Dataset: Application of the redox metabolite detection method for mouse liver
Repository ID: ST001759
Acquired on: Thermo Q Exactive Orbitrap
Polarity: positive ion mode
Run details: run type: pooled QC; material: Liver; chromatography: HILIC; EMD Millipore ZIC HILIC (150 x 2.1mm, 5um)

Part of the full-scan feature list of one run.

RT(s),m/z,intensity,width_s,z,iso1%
627,164.067,1.6e5,339,-,-
627,277.139,6.8e4,13,-,-
629,74.097,3.8e6,9,-,-
638,74.096,3.5e6,22,-,-
638,283.019,1.2e5,22,-,-
640,305.000,7.1e4,22,-,-
651,219.005,1.3e5,13,-,-
651,274.975,1.0e5,20,-,-
653,74.096,3.8e6,9,-,-
653,252.992,1.4e5,18,-,-
653,313.029,1.3e5,15,-,-
653,181.008,9.3e4,22,-,-
653,237.016,7.8e4,15,-,-
657,422.036,1.3e5,15,-,-
657,164.930,1.0e5,70,-,-
659,104.107,3.4e5,9,-,-
659,405.009,2.3e5,15,1,10
659,142.948,1.3e5,72,-,-
659,589.044,1.3e5,15,-,-
659,611.026,1.0e5,13,-,-
662,584.088,1.2e5,15,1,23
664,135.102,4.7e5,20,-,-
668,386.047,2.1e5,15,-,-
668,408.029,8.4e4,15,-,-
670,364.065,5.2e5,15,1,11
673,744.082,1.3e5,13,1,21
675,261.037,6.9e4,13,-,-
677,283.018,2.9e5,13,-,-
677,305.000,1.2e5,15,-,-
677,127.039,1.0e5,15,-,-
677,225.016,9.1e4,13,-,-
677,243.026,6.9e4,13,-,-
679,104.107,1.8e6,28,1,6
681,135.102,4.9e5,22,-,-
692,74.096,3.6e6,28,-,-
692,234.918,8.6e4,57,-,-
701,74.097,3.5e6,9,-,-
705,139.018,1.9e5,20,-,-
708,651.105,1.0e5,15,-,-
708,679.105,8.2e4,13,-,-
710,613.158,1.6e6,13,1,23
710,635.141,4.3e5,13,1,28
710,307.083,2.6e5,13,2,20
710,657.124,1.4e5,15,1,32
710,673.089,7.0e4,13,-,-
712,164.920,9.4e4,33,-,-
712,142.939,7.4e4,26,-,-
725,203.150,1.1e5,20,-,-
727,283.957,1.7e5,26,-,-
727,464.941,9.3e4,20,-,-
730,243.965,3.8e5,24,1,10
730,320.001,1.6e5,24,-,-
730,318.967,1.5e5,24,-,-
730,302.989,7.1e4,28,-,-
734,74.097,2.6e6,9,-,-
745,146.165,5.6e5,110,-,-
745,130.159,4.2e5,88,-,-
747,74.096,3.9e6,26,-,-
747,135.102,4.6e5,24,-,-
747,139.018,2.1e5,70,-,-
754,298.187,1.3e5,22,-,-
756,114.091,5.8e5,178,-,-
762,135.102,4.8e5,11,-,-
762,137.984,7.3e4,287,-,-
769,189.160,3.2e5,20,1,8
776,74.096,3.7e6,9,-,-
776,116.071,2.9e5,22,1,7
776,133.097,2.2e5,22,-,-
776,115.087,8.4e4,26,-,-
780,162.929,1.3e5,453,-,-
793,135.102,4.6e5,28,-,-
793,139.018,2.1e5,22,-,-
800,203.956,7.3e4,236,-,-
802,161.128,1.2e5,22,-,-
804,74.096,3.5e6,15,-,-
824,128.953,9.7e5,215,-,-
830,139.018,1.8e5,13,-,-
832,130.159,3.5e5,41,-,-
835,130.086,1.3e5,9,-,-
837,136.950,1.6e5,473,-,-
846,130.086,3.8e5,8,1,8
846,139.018,1.8e5,17,-,-
847,147.113,6.5e5,22,1,7
849,74.096,3.7e6,15,-,-
849,146.165,5.1e5,17,-,-
852,191.077,7.3e4,22,-,-
853,139.018,1.8e5,8,-,-
855,130.159,2.9e5,9,-,-
856,246.181,5.3e5,21,1,12
856,135.102,5.0e5,38,-,-
856,75.100,2.0e5,169,-,-
861,139.018,1.8e5,26,-,-
861,118.086,1.4e5,29,-,-
862,74.096,4.4e6,15,-,-
870,74.096,3.7e6,9,-,-
870,137.071,1.2e5,33,-,-
877,135.102,4.5e5,17,-,-
886,185.127,1.6e5,24,-,-
891,175.119,2.4e5,27,-,-
893,139.018,1.7e5,12,-,-
897,74.096,4.0e6,21,-,-
899,236.897,6.8e4,277,-,-
902,135.102,4.7e5,18,-,-
905,139.018,1.6e5,11,-,-
912,135.102,4.8e5,18,-,-
914,74.096,3.2e6,12,-,-
924,139.018,1.8e5,33,-,-
926,74.096,3.8e6,15,-,-
926,130.159,3.1e5,59,-,-
932,74.096,4.1e6,8,-,-
933,96.957,8.3e4,542,-,-
935,146.165,5.0e5,103,-,-
942,139.018,1.7e5,9,-,-
951,74.096,3.3e6,9,-,-
953,114.091,5.7e5,160,-,-
953,139.018,1.7e5,9,-,-
957,74.096,3.5e6,11,-,-
966,139.018,1.7e5,11,-,-
969,74.096,3.5e6,18,-,-
969,135.102,4.7e5,44,-,-
977,74.096,4.0e6,8,-,-
977,146.165,5.2e5,32,-,-
979,139.018,1.6e5,20,-,-
986,74.096,3.3e6,14,-,-
1003,139.018,1.6e5,18,-,-
1007,74.096,4.0e6,32,-,-
1009,135.102,4.9e5,17,-,-
1013,297.960,1.0e5,256,-,-
1022,135.102,4.3e5,9,-,-
1024,139.018,1.7e5,6,-,-
1025,130.159,2.9e5,21,-,-
1031,351.937,7.6e4,198,-,-
1037,74.096,3.2e6,6,-,-
1037,139.018,1.7e5,24,-,-
1043,74.097,3.2e6,12,-,-
1052,113.107,2.5e5,77,-,-
1054,130.159,2.7e5,38,-,-
1058,139.018,1.5e5,24,-,-
1061,135.102,5.0e5,44,-,-
1065,143.040,2.9e5,183,-,-
1075,198.001,1.6e5,246,-,-
1077,139.018,1.3e5,8,-,-
1080,233.967,7.3e4,190,-,-
1081,274.994,8.3e4,189,-,-
1086,274.944,8.8e4,240,-,-
1087,74.096,3.5e6,6,-,-
1087,139.018,1.4e5,12,-,-
1104,74.096,3.7e6,30,-,-
1104,113.107,3.5e5,65,-,-
1104,88.076,1.6e5,229,-,-
1105,146.165,6.3e5,122,-,-
1105,130.159,2.7e5,72,-,-
1105,123.055,2.1e5,66,-,-
1105,273.960,9.6e4,193,-,-
1110,374.903,1.3e5,276,-,-
1113,197.017,1.4e5,205,-,-
1114,139.018,1.3e5,20,-,-
1117,143.040,3.1e5,145,-,-
1123,74.096,3.4e6,27,-,-
1132,135.102,4.7e5,17,-,-
1132,139.018,9.9e4,14,-,-
1143,130.159,2.4e5,54,-,-
1150,219.983,8.0e4,192,-,-
1157,296.926,1.7e5,235,-,-
1158,74.096,2.6e6,11,-,-
1161,135.102,4.6e5,18,-,-
1166,74.096,3.0e6,30,-,-
1167,242.914,1.1e5,71,-,-
1167,186.944,1.0e5,121,-,-
1169,135.102,4.6e5,27,-,-
1169,123.055,2.1e5,110,-,-
1169,140.971,1.9e5,44,-,-
1169,139.018,8.9e4,36,-,-
1170,268.893,1.4e5,65,-,-
1176,202.922,2.9e5,121,-,-
1176,180.964,1.7e5,54,-,-
1176,374.857,9.9e4,45,-,-
1176,362.897,9.0e4,103,-,-
1176,316.188,8.6e4,89,1,27
1176,318.900,8.6e4,39,-,-
1178,226.936,7.0e4,68,-,-
1179,308.885,1.5e5,51,-,-
1181,380.874,1.7e5,38,-,-
1182,128.953,3.5e6,53,-,-
1182,234.918,7.3e5,41,-,-
1182,168.946,3.8e5,45,-,-
1182,340.881,2.7e5,39,-,-
1182,414.850,9.4e4,45,-,-
1184,218.949,1.5e5,107,-,-
1185,274.910,5.7e5,39,1,3
1187,446.846,1.3e5,36,-,-
1187,208.938,1.2e5,42,-,-
1187,486.838,8.2e4,32,-,-
1188,484.895,8.9e4,44,-,-
1196,74.096,2.5e6,18,-,-
1197,135.102,4.5e5,9,-,-
1203,113.107,3.5e5,69,-,-
1206,290.884,1.2e5,30,-,-
1206,139.018,8.2e4,11,-,-
1212,119.086,1.3e5,376,1,13
1214,113.107,3.4e5,9,-,-
1218,74.096,2.5e6,8,-,-
1221,332.162,1.2e5,56,-,-
1223,160.901,7.3e5,14,-,-
1223,113.107,3.5e5,27,-,-
1224,306.858,9.8e4,44,-,-
1227,162.899,1.4e5,36,-,-
1227,94.930,1.2e5,33,-,-
1229,135.102,4.6e5,33,-,-
1229,139.018,7.8e4,17,-,-
1233,282.839,1.4e5,32,-,-
1235,322.832,8.3e4,32,-,-
1236,176.875,2.9e5,29,-,-
1236,266.865,1.7e5,42,-,-
1236,200.894,1.2e5,41,-,-
1239,160.901,9.1e5,27,-,-
1239,234.869,9.0e4,35,-,-
1247,139.018,8.0e4,17,-,-
1258,135.102,4.3e5,12,-,-
1258,143.040,2.8e5,11,-,-
